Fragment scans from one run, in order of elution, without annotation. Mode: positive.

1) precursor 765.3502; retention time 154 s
MZ, I(rel)
138.0577, 121
186.0828, 130
213.1163, 159
244.1286, 247
258.1035, 130
297.1171, 112
341.1798, 999
342.1842, 218
399.1902, 128
407.2256, 121
421.0446, 130
425.1709, 218
448.9361, 163
451.2599, 146
477.2225, 121
482.6794, 115
522.2691, 168
531.2192, 135
553.1792, 137
648.2059, 128
751.3329, 148
759.9068, 143

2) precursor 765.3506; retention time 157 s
MZ, I(rel)
75.0190, 78
101.0699, 77
129.0647, 73
147.0692, 83
209.0988, 77
244.1310, 194
297.1159, 111
303.0266, 72
314.1400, 128
324.1708, 76
335.1677, 73
340.2241, 89
341.1789, 999
342.1846, 338
408.1555, 73
409.1577, 80
425.1784, 299
426.1742, 74
469.2527, 84
522.2266, 94
577.2963, 76
765.3450, 97

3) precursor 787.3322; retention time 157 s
MZ, I(rel)
86.9690, 144
146.0680, 151
213.1194, 149
266.1173, 135
280.1382, 138
335.0299, 151
367.1523, 128
448.1196, 133
483.9997, 146
518.7364, 149
526.1564, 133
573.3007, 144
591.7532, 167
603.7238, 167
613.1582, 133
620.2177, 205
641.3011, 173
695.6692, 133
700.2542, 181
754.2280, 138
783.3647, 128
787.3327, 999

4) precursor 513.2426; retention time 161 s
MZ, I(rel)
84.0419, 149
110.0689, 202
129.0658, 126
147.0733, 210
183.0769, 129
213.1183, 176
227.1014, 288
240.0950, 474
244.1289, 999
245.1274, 194
266.1180, 153
315.1289, 240
321.1435, 318
329.1585, 387
329.6581, 255
341.1801, 228
343.1549, 129
350.1703, 140
418.2177, 384
463.2022, 240
491.1970, 599
492.2052, 212

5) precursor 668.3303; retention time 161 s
MZ, I(rel)
213.1223, 156
244.1259, 193
335.1452, 436
336.1553, 169
342.6889, 165
345.1331, 178
363.1386, 706
364.1463, 173
390.2107, 171
430.7348, 131
478.7359, 329
479.2407, 319
487.2574, 323
487.7603, 223
487.8383, 229
507.2594, 135
514.6874, 154
547.2528, 131
626.3109, 212
627.3871, 146
665.7632, 141
668.3279, 999

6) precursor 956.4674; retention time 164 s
MZ, I(rel)
187.0873, 84
276.1229, 97
336.1401, 90
390.1815, 82
418.1895, 85
425.1291, 92
434.1736, 87
466.2755, 154
474.7022, 120
505.2422, 84
539.1532, 80
659.2552, 92
662.2190, 80
701.9268, 95
725.2011, 100
743.9778, 120
850.3997, 82
851.3913, 97
920.3987, 104
930.1646, 90
953.3751, 94
956.4705, 999

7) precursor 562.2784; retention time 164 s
MZ, I(rel)
129.0993, 156
183.0777, 123
235.1158, 160
244.1259, 235
245.1128, 999
246.1119, 148
266.1120, 776
267.1197, 180
283.1740, 323
284.1575, 123
312.1739, 122
335.1656, 336
336.1880, 133
349.1736, 128
373.2009, 132
407.2273, 169
489.2586, 146
517.2829, 165
518.2874, 124
527.2850, 229
528.2801, 192
562.2782, 727

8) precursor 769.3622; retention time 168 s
MZ, I(rel)
120.0607, 133
197.0102, 160
207.1145, 142
244.1294, 163
267.1239, 165
310.1925, 203
337.1769, 129
363.1371, 463
364.1345, 131
366.1288, 122
407.2274, 793
407.2682, 133
408.2253, 158
409.2257, 133
460.1899, 289
461.2905, 149
482.2219, 145
570.3350, 147
584.2440, 127
597.2723, 145
692.2504, 127
769.3607, 999

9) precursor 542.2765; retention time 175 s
MZ, I(rel)
126.0561, 181
129.1007, 335
183.0794, 274
195.1150, 113
238.1231, 180
245.1111, 670
246.1061, 154
266.1140, 999
267.1114, 213
283.1770, 273
284.1684, 141
312.6730, 168
335.1717, 445
361.7021, 193
363.1613, 383
380.2258, 244
381.2332, 126
432.2218, 125
458.2489, 122
460.2137, 173
478.2858, 171
527.2823, 164

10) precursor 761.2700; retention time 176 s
MZ, I(rel)
120.0038, 178
202.0813, 187
204.0899, 210
269.1545, 202
277.1382, 193
301.1537, 172
316.1318, 175
322.1584, 169
349.0588, 213
367.1140, 225
412.0336, 193
428.1393, 184
503.1663, 172
533.2047, 270
554.1382, 178
588.1894, 213
592.8608, 175
598.2360, 187
615.1706, 187
705.1282, 178
723.2516, 205
761.2687, 999

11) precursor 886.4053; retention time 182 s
MZ, I(rel)
106.0879, 124
204.0886, 129
363.2160, 109
366.1243, 113
379.0475, 124
389.2086, 122
394.0869, 142
411.0616, 118
466.1913, 111
470.2520, 120
522.1877, 107
534.2902, 118
566.8972, 113
660.3077, 116
669.3237, 116
707.8334, 120
709.1933, 222
747.1756, 111
753.0012, 148
804.8191, 120
843.9835, 111
886.3984, 999

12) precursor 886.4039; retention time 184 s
MZ, I(rel)
132.9898, 162
144.0663, 127
372.0670, 136
441.1735, 123
464.2405, 129
516.2444, 142
519.2388, 127
523.3146, 120
524.2336, 125
527.1416, 112
554.1242, 114
555.1167, 138
620.2719, 140
682.2849, 127
697.3715, 177
703.4295, 136
713.3820, 138
720.3385, 114
745.2100, 116
759.3571, 120
884.8532, 125
886.4060, 999

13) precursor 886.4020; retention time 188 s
MZ, I(rel)
86.1016, 74
129.0962, 51
162.0743, 55
169.0932, 50
183.1467, 51
203.1111, 50
243.1065, 42
332.1551, 45
372.1568, 45
389.1786, 53
405.3101, 42
411.1633, 62
449.2659, 77
476.2674, 48
588.1119, 44
633.1958, 50
718.3607, 47
780.3178, 52
869.3488, 55
871.3157, 45
884.6338, 64
886.4036, 999

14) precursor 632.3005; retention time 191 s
MZ, I(rel)
170.0665, 93
178.1768, 84
203.1007, 999
203.1426, 90
212.1306, 83
241.1267, 107
243.1126, 90
257.1240, 87
267.1192, 98
313.1448, 118
335.1724, 134
363.1717, 348
364.1715, 145
425.6949, 87
448.2585, 185
449.2533, 134
476.2477, 335
477.2457, 103
538.2397, 85
551.2354, 84
568.2487, 97
630.2672, 121

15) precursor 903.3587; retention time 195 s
MZ, I(rel)
90.0021, 158
245.0747, 227
340.1585, 167
360.1009, 285
361.1475, 145
427.1819, 280
455.1726, 402
456.1839, 518
491.1993, 150
564.2221, 175
584.2144, 325
585.2197, 208
586.2314, 203
681.2282, 231
681.3305, 150
682.2493, 156
699.2408, 999
699.3150, 212
700.2510, 255
798.3230, 462
799.3160, 293
800.3282, 218

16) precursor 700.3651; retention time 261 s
MZ, I(rel)
106.0859, 143
116.0624, 143
151.0030, 167
156.0275, 172
157.1369, 195
169.1294, 141
215.1386, 999
216.1476, 250
217.1444, 181
246.0320, 153
256.1208, 181
293.8811, 167
301.9304, 141
316.1272, 284
373.1477, 219
374.1600, 169
428.2873, 153
442.2137, 136
459.2496, 160
486.1972, 145
524.8348, 148
566.8735, 143

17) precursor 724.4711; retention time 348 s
MZ, I(rel)
136.0748, 59
163.1467, 62
175.0332, 65
183.0553, 69
207.0627, 73
209.1188, 64
219.0807, 74
222.8899, 59
233.1617, 64
285.1075, 69
341.1890, 88
366.9579, 60
419.2375, 66
433.9422, 84
437.1927, 999
437.2518, 65
438.1952, 274
439.1936, 95
439.2257, 132
443.9294, 60
486.0966, 67
540.4701, 63

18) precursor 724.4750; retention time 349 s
MZ, I(rel)
129.1053, 73
150.0421, 66
183.7958, 79
191.9726, 102
228.0660, 69
242.1035, 91
301.9099, 75
310.2780, 180
338.0970, 74
350.1183, 71
363.0840, 71
379.1716, 84
419.2448, 67
437.1915, 999
438.1960, 346
439.1930, 89
440.1971, 97
456.1636, 67
463.0164, 74
556.7809, 78
585.5192, 75
621.1586, 75

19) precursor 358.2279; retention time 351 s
MZ, I(rel)
100.0443, 122
105.0321, 154
128.0640, 146
136.0031, 112
163.0808, 102
184.0736, 114
208.1112, 98
221.1159, 102
222.1132, 114
230.8546, 100
232.1219, 106
237.1309, 289
246.9030, 126
272.1508, 114
282.9770, 134
298.0950, 118
314.1735, 108
327.2058, 102
342.1927, 291
343.1997, 407
346.1724, 116
358.2238, 999

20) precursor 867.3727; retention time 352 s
MZ, I(rel)
112.0522, 132
120.0846, 145
130.1012, 128
157.1297, 103
177.9888, 116
197.8509, 130
242.9179, 101
256.1625, 114
259.1045, 136
275.0905, 109
359.2158, 103
390.7205, 130
437.1946, 194
453.1682, 999
454.1596, 312
522.8787, 109
540.9653, 114
586.9276, 109
662.4968, 124
717.7166, 122
725.8667, 111
778.9149, 122

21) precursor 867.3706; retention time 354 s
MZ, I(rel)
83.0615, 124
159.0994, 105
199.0073, 103
202.0871, 142
206.8884, 103
208.0710, 136
250.9238, 118
293.1151, 115
298.9468, 128
304.8532, 113
387.7318, 128
391.1999, 120
437.1905, 195
453.1631, 999
455.1779, 140
503.3050, 158
507.7120, 105
535.2608, 113
538.8219, 130
638.8117, 118
694.6107, 111
798.1059, 115

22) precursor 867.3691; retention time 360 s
MZ, I(rel)
144.0688, 65
171.1158, 59
246.9030, 56
319.6624, 51
374.1601, 48
414.2605, 53
430.8877, 52
437.1842, 84
438.1893, 89
440.1057, 59
452.4563, 66
453.1649, 999
454.1696, 348
455.1654, 161
456.1721, 56
526.0928, 49
638.0082, 49
707.3901, 58
714.5991, 55
715.7634, 54
779.0817, 59
852.4724, 59

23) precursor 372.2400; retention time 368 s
MZ, I(rel)
159.0040, 46
173.1238, 77
179.0670, 46
233.0191, 65
235.1268, 109
237.2899, 61
249.0503, 81
265.1744, 64
268.2633, 60
269.2726, 65
271.1970, 64
285.7827, 50
295.1161, 62
296.7611, 48
301.0848, 55
314.1697, 69
315.0724, 68
338.2943, 63
356.2054, 316
357.2166, 105
360.1730, 55
372.2415, 999

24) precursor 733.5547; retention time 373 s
MZ, I(rel)
62.0286, 129
125.0005, 92
184.0724, 999
199.1055, 92
233.1755, 105
240.1034, 135
302.8849, 114
337.0963, 123
362.9175, 107
387.9628, 94
408.2295, 95
418.0521, 101
433.1395, 122
437.2008, 296
437.2368, 125
485.9085, 109
486.9915, 110
557.0110, 97
591.0669, 101
652.7494, 92
714.2801, 105
719.1391, 112

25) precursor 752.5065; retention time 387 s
MZ, I(rel)
134.0142, 88
135.0009, 100
213.1598, 85
264.9250, 103
323.1646, 109
337.1043, 124
337.2784, 124
338.1881, 90
338.3000, 385
339.3028, 126
361.2678, 82
437.1905, 999
437.2629, 90
438.1992, 274
439.1989, 88
457.0851, 84
482.7055, 97
495.7291, 91
548.0247, 93
571.4656, 87
594.2167, 82
662.2604, 82

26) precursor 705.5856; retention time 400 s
MZ, I(rel)
137.8500, 129
168.0403, 103
178.1213, 117
184.0276, 101
184.0710, 999
185.0748, 123
321.0677, 93
358.9142, 111
363.1560, 121
371.1513, 93
395.0230, 105
404.8544, 95
409.1336, 113
418.8368, 143
426.5204, 101
431.0195, 111
437.1828, 117
440.9649, 109
479.9539, 113
554.8500, 95
590.2421, 101
703.3827, 155

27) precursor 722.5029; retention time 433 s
MZ, I(rel)
89.0578, 122
127.1442, 115
133.0874, 235
134.0879, 119
164.9392, 115
177.1125, 152
184.0735, 999
185.0674, 128
192.1077, 128
193.1230, 136
211.1361, 132
212.1367, 115
247.2037, 128
248.2041, 258
253.1898, 128
265.1682, 130
329.0421, 128
336.2649, 119
361.2894, 124
455.9217, 148
542.4780, 214
579.3425, 142

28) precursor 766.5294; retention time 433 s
MZ, I(rel)
89.0596, 119
133.0861, 109
133.8647, 111
136.0030, 128
150.9762, 121
175.0385, 109
184.0735, 999
184.1019, 173
185.0804, 184
192.9597, 119
247.2016, 138
248.2071, 130
255.1483, 127
273.0893, 125
291.2334, 180
341.1487, 163
365.7974, 132
566.5093, 144
727.4844, 117
750.4998, 113
762.5862, 111
766.5198, 247

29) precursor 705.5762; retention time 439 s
MZ, I(rel)
124.9985, 49
135.0243, 49
135.1375, 54
153.1606, 59
176.0634, 52
184.0731, 999
186.0723, 53
231.0511, 60
248.8029, 51
262.2596, 55
331.1808, 49
339.2877, 114
340.2914, 75
363.4444, 62
364.2816, 767
365.2875, 179
366.9471, 49
371.9257, 55
421.1554, 48
456.7928, 48
574.2203, 68
582.1456, 56

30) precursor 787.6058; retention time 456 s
MZ, I(rel)
111.1199, 71
120.0040, 60
125.0005, 60
129.0987, 65
130.1670, 55
134.0742, 59
135.0063, 61
146.9778, 57
149.1378, 59
184.0725, 999
185.0764, 155
187.0823, 65
337.2717, 73
344.9414, 59
371.1478, 59
445.2798, 66
467.9449, 74
601.5170, 68
603.5314, 59
605.5509, 77
731.4859, 66
765.5354, 56

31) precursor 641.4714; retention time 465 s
MZ, I(rel)
98.0933, 81
99.0426, 141
122.0575, 76
133.0839, 124
140.0645, 81
166.0158, 79
180.1354, 86
198.8615, 91
244.8736, 79
299.0360, 77
308.7285, 96
321.2385, 124
327.2524, 121
343.2225, 999
343.2853, 148
344.2231, 104
346.2346, 106
372.1899, 87
401.0355, 81
423.2831, 91
436.3143, 86
571.2937, 104

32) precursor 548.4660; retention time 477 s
MZ, I(rel)
102.0949, 124
155.0710, 106
164.9157, 121
189.1084, 145
190.9417, 134
203.1544, 124
218.9607, 100
219.1734, 859
220.1739, 190
221.1695, 98
232.0133, 121
252.1593, 102
259.1703, 119
270.1969, 98
270.2792, 999
271.2791, 232
273.2083, 124
305.2098, 107
322.0702, 106
356.8730, 96
437.1920, 119
548.4647, 347

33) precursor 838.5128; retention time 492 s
MZ, I(rel)
134.9989, 140
146.1018, 160
184.0730, 999
186.0814, 165
294.8605, 148
332.0097, 153
362.9405, 185
477.8923, 148
594.5037, 180
597.4758, 234
652.5975, 165
711.5258, 241
722.4672, 182
723.5390, 180
726.5662, 145
776.6221, 143
778.5939, 217
780.5475, 500
781.5411, 194
782.5402, 295
835.6520, 148
836.6154, 143

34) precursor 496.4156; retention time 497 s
MZ, I(rel)
85.1012, 133
133.0656, 166
133.0846, 403
149.0893, 193
168.0353, 161
177.1147, 131
198.8560, 128
201.9855, 131
207.0687, 142
225.0710, 171
270.3076, 122
283.1750, 188
316.3232, 155
322.3353, 171
323.1980, 158
323.3464, 144
339.1143, 120
356.1555, 144
379.2030, 144
493.2765, 117
494.4965, 131
494.5644, 999

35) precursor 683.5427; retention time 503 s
MZ, I(rel)
59.0193, 133
159.0933, 118
184.0789, 150
222.9673, 154
234.0096, 133
240.1558, 128
257.9984, 113
341.1599, 138
349.2036, 140
350.2151, 159
353.2656, 999
354.2673, 191
355.1250, 145
355.2580, 142
357.3380, 125
373.2109, 162
393.9098, 145
411.2032, 113
428.3083, 125
494.5619, 118
550.0982, 157
664.4783, 140

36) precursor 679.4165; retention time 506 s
MZ, I(rel)
163.0526, 32
184.0723, 124
202.0359, 42
259.2479, 31
268.1273, 66
269.1936, 30
323.1925, 59
324.1881, 53
327.1980, 39
339.0439, 36
380.2537, 32
417.2104, 33
433.1756, 29
434.1826, 46
472.2497, 44
473.2438, 69
491.2492, 48
528.3055, 37
627.9889, 33
641.4562, 33
661.0992, 39
679.4188, 999

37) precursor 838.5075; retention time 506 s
MZ, I(rel)
86.0975, 182
146.9802, 198
184.0715, 999
184.1002, 171
185.0725, 306
207.9961, 211
388.3068, 163
467.1357, 161
483.2295, 169
543.3202, 145
576.5150, 150
576.5745, 169
597.4808, 169
598.4920, 290
613.4478, 185
624.5115, 211
721.4862, 274
780.5479, 390
781.5473, 266
782.5287, 185
815.5922, 166
834.5955, 148

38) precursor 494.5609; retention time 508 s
MZ, I(rel)
87.0413, 84
97.1054, 93
108.0007, 97
133.0861, 210
135.0079, 108
135.0772, 97
140.0675, 113
155.0036, 104
157.0921, 105
163.0755, 96
176.1580, 110
177.1171, 84
184.0707, 88
197.2247, 97
242.2797, 88
320.1242, 87
367.1711, 113
371.2812, 100
377.0453, 85
379.2682, 88
486.3463, 87
494.5640, 999

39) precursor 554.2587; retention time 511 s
MZ, I(rel)
95.0072, 140
119.0824, 130
123.9205, 130
142.0787, 142
233.0194, 166
241.1057, 134
262.2274, 142
276.2360, 144
340.1658, 117
342.1853, 115
354.7912, 123
355.1845, 123
383.7925, 115
419.1843, 208
420.1873, 117
421.1642, 130
496.2569, 115
497.2627, 123
530.2048, 149
539.2516, 134
552.6052, 134
554.2578, 999

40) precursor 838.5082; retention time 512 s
MZ, I(rel)
61.0431, 147
86.0742, 103
146.9792, 231
184.0710, 999
185.0743, 194
239.2326, 107
478.3183, 107
525.2545, 117
553.2524, 181
555.2534, 103
597.4935, 162
651.5214, 128
654.6000, 105
721.4712, 273
722.4897, 154
748.4926, 119
776.5883, 122
780.5510, 519
781.5546, 179
782.5631, 105
783.5587, 105
834.5893, 143

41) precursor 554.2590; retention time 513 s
MZ, I(rel)
119.0890, 234
153.0500, 196
176.0634, 250
177.1104, 280
219.1017, 227
221.1427, 192
237.0056, 196
249.1198, 219
261.1406, 250
275.9949, 219
297.2516, 196
311.2875, 373
375.2379, 184
405.8075, 250
419.1894, 453
420.1811, 342
422.1965, 192
436.4022, 231
468.2419, 219
496.7975, 246
512.2017, 184
554.2622, 999

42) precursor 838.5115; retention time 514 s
MZ, I(rel)
135.1214, 109
146.9805, 201
164.9880, 112
168.1102, 119
184.0733, 999
238.1455, 105
296.2276, 146
297.0939, 100
363.2778, 112
411.3044, 109
578.5182, 173
597.4921, 180
652.5419, 125
652.5894, 100
721.4851, 214
722.4856, 178
776.5985, 130
780.5515, 390
781.5519, 223
783.5310, 110
808.6265, 102
838.5197, 175

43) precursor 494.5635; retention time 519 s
MZ, I(rel)
133.9772, 116
147.0159, 98
167.0365, 120
167.0776, 73
168.0400, 78
176.0629, 78
210.0741, 106
233.0825, 73
234.1127, 103
254.2818, 79
273.9963, 101
307.0850, 83
335.2077, 78
351.2979, 74
363.1634, 164
405.9785, 78
411.2628, 78
419.2594, 81
428.0359, 86
449.1968, 84
475.3218, 81
494.5629, 999

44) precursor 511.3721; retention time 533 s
MZ, I(rel)
113.8778, 97
124.1153, 107
140.0685, 178
147.1031, 92
148.1175, 92
150.1251, 94
174.1288, 173
175.1105, 175
177.1306, 92
202.1221, 417
215.0306, 101
220.1358, 180
221.1188, 91
230.1167, 200
231.1236, 101
248.1263, 999
249.1331, 97
266.1382, 448
322.1969, 242
329.9627, 92
331.1880, 94
508.5891, 94

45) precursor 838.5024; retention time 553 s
MZ, I(rel)
86.0967, 119
146.9805, 221
184.0719, 999
249.1412, 85
297.0864, 189
313.2119, 97
523.3508, 90
544.0715, 97
564.6700, 86
597.4795, 151
619.5292, 90
623.4907, 127
642.4841, 170
652.5875, 88
766.5724, 102
780.5437, 267
781.5135, 177
781.5527, 105
782.4925, 93
782.5601, 127
783.5294, 98
836.6039, 116

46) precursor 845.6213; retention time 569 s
MZ, I(rel)
184.0718, 999
185.0806, 165
269.0998, 114
424.7779, 109
462.3329, 120
490.3494, 109
597.2651, 111
666.4979, 114
721.4707, 134
722.4810, 111
725.5647, 175
733.4947, 118
780.5594, 468
781.5530, 180
783.5770, 139
784.5848, 189
785.5464, 238
789.4850, 108
789.5665, 151
807.9990, 170
841.4173, 114
842.5737, 128

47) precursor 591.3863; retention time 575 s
MZ, I(rel)
97.0644, 137
102.0365, 116
123.1163, 137
135.0959, 139
137.0577, 122
148.0861, 156
177.1154, 143
178.9769, 130
181.0867, 199
209.0817, 128
278.1987, 116
293.0643, 116
327.3369, 156
367.1419, 141
443.3899, 113
460.3260, 141
477.3275, 128
479.2660, 257
480.2643, 387
587.5668, 141
588.5498, 289
591.3848, 999

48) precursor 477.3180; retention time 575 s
MZ, I(rel)
135.0382, 45
140.1565, 47
143.0686, 38
153.0546, 351
154.0644, 42
168.0328, 40
172.0659, 44
183.1148, 37
193.1232, 44
206.0175, 53
223.0744, 53
233.0559, 37
253.0684, 78
254.0644, 40
261.1085, 46
268.0280, 60
311.2862, 62
313.1774, 41
365.1918, 418
367.2018, 72
417.2914, 69
477.3183, 999

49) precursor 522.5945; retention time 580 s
MZ, I(rel)
104.0058, 98
144.0665, 108
184.8895, 108
192.1243, 83
193.1231, 103
198.8672, 125
221.1130, 95
250.8861, 82
265.1552, 80
270.3167, 168
271.3184, 110
300.8162, 88
301.0990, 97
327.2670, 87
329.2260, 90
394.8060, 102
432.7219, 100
516.8504, 82
519.4659, 93
520.5794, 83
520.6945, 90
522.5939, 999

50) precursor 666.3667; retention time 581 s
MZ, I(rel)
83.0487, 96
158.9619, 82
172.0041, 86
223.0497, 91
244.9972, 111
271.2063, 289
279.1105, 131
282.0921, 90
299.1366, 80
300.1655, 80
335.1747, 177
377.0891, 104
433.1593, 179
433.2316, 84
509.1826, 369
510.1896, 165
511.1861, 83
565.2470, 218
566.2462, 208
621.3098, 999
622.3147, 393
663.4125, 91

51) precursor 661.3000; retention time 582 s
MZ, I(rel)
151.0695, 92
160.8599, 92
177.0879, 92
189.0565, 105
191.0708, 104
223.1459, 139
271.2064, 96
334.1763, 98
347.0202, 128
433.1489, 93
447.2670, 98
509.1894, 151
511.1861, 119
565.2390, 99
630.9293, 92
643.2904, 999
644.2210, 90
644.2986, 416
659.2755, 171
659.4605, 455
659.5440, 122
661.2998, 108

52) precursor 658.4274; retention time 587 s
MZ, I(rel)
176.1134, 88
195.0618, 111
203.1398, 89
224.0640, 100
246.1478, 301
274.1418, 216
292.1519, 468
293.1548, 216
310.1627, 145
343.1825, 88
381.2613, 92
486.2815, 157
491.3312, 99
523.3062, 88
538.3817, 105
540.3805, 96
546.3010, 96
598.4034, 297
599.4193, 140
643.2971, 97
655.4573, 95
658.4265, 999

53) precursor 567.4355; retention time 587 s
MZ, I(rel)
97.0252, 61
123.1207, 67
147.0404, 82
175.1085, 82
176.1116, 64
195.9707, 68
202.1205, 245
203.1284, 158
220.1335, 131
221.1215, 160
230.1171, 121
238.1606, 67
248.1265, 999
248.1807, 62
249.1274, 224
266.1367, 760
267.1382, 173
279.1544, 62
282.2767, 147
283.2775, 132
310.3082, 78
311.3121, 100

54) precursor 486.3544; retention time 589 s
MZ, I(rel)
111.0381, 73
111.0863, 119
118.0866, 69
121.1106, 74
134.0143, 89
134.0995, 100
139.1368, 80
158.9690, 83
167.0717, 127
184.8841, 89
244.0873, 65
262.1008, 184
262.1320, 89
263.1326, 65
343.2266, 90
370.1411, 65
374.2300, 530
375.2319, 322
391.3572, 82
415.4468, 76
430.3102, 67
486.3533, 999

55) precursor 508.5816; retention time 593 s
MZ, I(rel)
133.0796, 91
138.1002, 82
151.0263, 101
152.0058, 101
153.0550, 107
168.0421, 91
176.0688, 88
177.0858, 80
194.1109, 78
195.1203, 85
225.0504, 94
239.0822, 107
260.2869, 91
282.1954, 78
286.2305, 82
298.1469, 102
302.7989, 85
338.1014, 78
343.7872, 80
446.3926, 104
506.4140, 85
508.5811, 999

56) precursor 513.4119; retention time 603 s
MZ, I(rel)
80.9500, 67
102.0908, 62
184.8914, 63
189.0863, 65
213.0791, 58
223.1237, 71
254.2509, 63
256.2646, 61
257.2601, 66
263.9720, 54
267.0785, 58
268.2982, 53
269.2481, 55
298.9746, 75
377.7220, 81
379.2071, 61
406.2722, 55
422.4703, 75
467.3992, 82
479.3539, 78
510.5703, 71
513.4094, 999

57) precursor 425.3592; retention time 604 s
MZ, I(rel)
93.0737, 142
104.0079, 89
136.1192, 83
152.9974, 106
160.0388, 72
162.9882, 151
180.9932, 62
184.8923, 97
198.1196, 85
198.1392, 108
235.2370, 95
242.8499, 97
245.1042, 142
249.2673, 108
296.3201, 44
318.3313, 68
332.9995, 81
346.4127, 62
347.1642, 81
353.2953, 131
415.8161, 102
425.3613, 999

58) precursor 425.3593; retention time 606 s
MZ, I(rel)
78.9998, 103
155.0708, 96
184.8922, 90
185.8988, 65
186.8922, 105
188.0217, 68
200.0999, 83
213.0443, 93
232.0525, 111
239.0728, 100
255.2980, 71
273.1357, 68
279.1214, 68
286.3043, 61
295.1304, 95
298.1949, 75
309.1342, 71
326.9437, 70
350.2267, 63
390.9213, 101
407.3388, 61
425.3591, 999

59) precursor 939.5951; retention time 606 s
MZ, I(rel)
268.0150, 132
308.8582, 102
324.9948, 111
415.1722, 255
416.1814, 104
472.2337, 253
582.2409, 120
608.2563, 107
637.2887, 144
638.3013, 104
639.2866, 106
640.4233, 120
676.3499, 137
693.3602, 174
694.3685, 160
695.3707, 186
750.4357, 132
806.5825, 106
813.5181, 104
814.9248, 106
936.6497, 107
939.5986, 999

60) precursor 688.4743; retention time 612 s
MZ, I(rel)
117.0690, 122
133.0837, 119
184.0712, 201
234.1492, 173
251.0906, 712
252.0931, 161
269.0998, 983
269.1466, 117
270.1037, 161
277.9628, 119
287.1923, 112
308.1482, 294
325.1630, 171
326.1573, 161
437.2903, 130
505.3937, 110
572.3836, 115
626.4360, 163
628.4471, 149
631.4141, 117
686.4495, 220
688.4717, 999

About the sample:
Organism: Homo sapiens
Mass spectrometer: maXis
Material: sputum
Method: C18 reversed-phase, positive ESI, maXis qTOF
Study: Cross Sectional CF Sputum Samples
Repository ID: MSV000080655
